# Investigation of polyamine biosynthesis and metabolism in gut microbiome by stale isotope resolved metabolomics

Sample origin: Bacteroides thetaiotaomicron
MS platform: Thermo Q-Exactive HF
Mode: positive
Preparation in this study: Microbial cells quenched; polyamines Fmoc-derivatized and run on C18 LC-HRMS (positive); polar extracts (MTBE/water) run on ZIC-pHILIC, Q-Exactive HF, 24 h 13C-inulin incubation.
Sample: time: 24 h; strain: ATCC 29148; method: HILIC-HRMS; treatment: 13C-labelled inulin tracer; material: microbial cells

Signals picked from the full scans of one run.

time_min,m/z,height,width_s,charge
7.73,234.108,6.2e5,37,-
7.73,357.213,4.7e5,29,1
7.74,317.218,2.4e6,23,1
7.74,149.027,4.4e5,13,-
7.74,366.373,4.0e5,68,-
7.74,428.210,3.3e5,9,2
7.77,104.071,1.8e6,12,-
7.77,199.082,1.5e6,23,-
7.77,172.120,7.7e5,18,2
7.77,278.153,4.5e5,13,-
7.77,163.109,3.6e5,15,-
7.78,249.145,9.9e5,19,-
7.78,343.234,5.1e5,18,1
7.78,306.159,4.9e5,14,-
7.78,295.184,3.5e5,16,-
7.78,193.082,3.2e5,22,-
7.78,388.255,2.8e5,42,-
7.78,501.576,2.6e5,15,-
7.78,149.023,2.5e5,92,-
7.79,134.081,2.4e6,15,-
7.79,148.097,2.1e6,19,1
7.79,189.087,1.6e6,25,1
7.79,176.092,4.9e5,20,-
7.79,257.142,3.4e5,7,-
7.79,161.092,2.8e5,16,-
7.79,304.186,2.5e5,19,-
7.79,230.077,2.5e5,23,-
7.79,216.626,2.2e5,4,-
7.80,104.071,1.9e6,3,-
7.80,159.113,5.0e5,26,-
7.80,323.191,3.9e5,15,-
7.81,162.123,2.5e5,14,-
7.84,322.187,2.1e6,16,-
7.84,164.116,3.5e5,21,-
7.84,384.187,3.2e5,24,-
7.84,304.874,2.8e5,4,-
7.87,160.133,2.7e6,18,1
7.87,134.081,2.1e6,5,-
7.87,289.206,5.7e5,21,-
7.87,277.656,5.3e5,22,-
